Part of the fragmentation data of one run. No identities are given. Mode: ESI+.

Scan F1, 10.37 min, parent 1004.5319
174.051	139
202.045	50
209.043	107
213.038	135
214.046	158
303.332	58
320.111	50
345.205	68
397.234	136
398.237	150
409.236	119
410.237	84
428.249	50
429.262	184
430.263	111
454.228	57
575.317	46
608.402	68
615.323	47
636.311	104
637.312	146
937.549	999

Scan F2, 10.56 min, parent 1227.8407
303.332	13
306.944	12
377.256	12
491.343	12
563.384	12
576.393	20
577.396	13
647.426	15
648.434	14
707.465	11
834.568	15
835.578	13
860.584	13
1085.749	11
1086.761	36
1087.756	100
1114.751	63
1115.751	196
1181.841	18
1199.844	52
1209.829	75
1227.841	999

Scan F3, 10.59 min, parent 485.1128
53.900	53
74.097	40
216.778	182
216.803	84
263.227	32
303.338	75
471.789	30
485.113	999

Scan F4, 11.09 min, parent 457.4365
57.071	104
74.097	999
80.001	23
130.171	24
218.143	47
218.169	65
303.323	36
338.343	37
429.486	24
448.397	24

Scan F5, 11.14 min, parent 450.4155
57.071	107
62.969	21
67.948	20
74.097	999
252.784	22
303.337	56

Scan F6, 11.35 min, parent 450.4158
57.071	105
64.978	53
69.046	33
73.094	35
74.097	999
216.963	233
303.332	77

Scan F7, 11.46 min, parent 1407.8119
479.298	28
480.302	23
697.390	69
698.394	107
699.397	61
715.401	629
716.404	999
717.407	633

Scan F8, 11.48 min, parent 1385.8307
461.287	105
479.298	81
501.319	39
581.381	34
599.392	27
657.397	32
675.408	403
693.418	999

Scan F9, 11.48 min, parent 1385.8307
443.277	22
461.287	134
462.291	72
479.298	105
480.301	56
501.318	48
502.322	27
581.381	36
582.385	31
599.392	30
600.395	24
657.397	29
658.401	31
675.408	400
676.411	394
693.418	999
694.421	994

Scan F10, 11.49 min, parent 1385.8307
461.288	98
462.291	90
463.295	29
479.298	86
480.301	72
481.304	25
501.318	35
502.321	32
581.382	24
582.385	36
600.395	27
657.396	21
658.400	30
675.408	252
676.411	392
677.414	245
693.419	630
694.422	999
695.424	620

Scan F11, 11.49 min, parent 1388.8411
461.288	97
462.291	109
463.294	58
479.299	85
480.302	90
481.303	49
501.318	36
502.323	48
503.326	31
582.385	43
583.387	28
600.400	31
658.400	32
659.405	27
675.409	188
676.412	384
677.415	369
678.416	169
693.419	470
694.422	999
695.425	993
696.427	472

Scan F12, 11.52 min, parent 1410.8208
303.337	44
479.299	24
480.301	43
502.319	20
680.364	22
693.417	24
697.385	65
698.395	98
699.397	110
700.394	39
715.400	702
716.404	941
716.552	28
717.407	999
718.275	31
718.409	462

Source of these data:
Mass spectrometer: Q Exactive HF
Study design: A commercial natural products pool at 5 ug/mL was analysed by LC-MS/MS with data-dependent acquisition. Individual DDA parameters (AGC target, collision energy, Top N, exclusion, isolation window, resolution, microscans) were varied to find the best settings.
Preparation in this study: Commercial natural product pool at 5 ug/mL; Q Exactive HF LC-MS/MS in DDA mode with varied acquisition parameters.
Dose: 5 ug/mL
Method: DDA, monoisotopic selection off
Material: commercial natural products pool
Study: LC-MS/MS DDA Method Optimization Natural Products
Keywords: Natural compounds, Parameters, DDA
Accession: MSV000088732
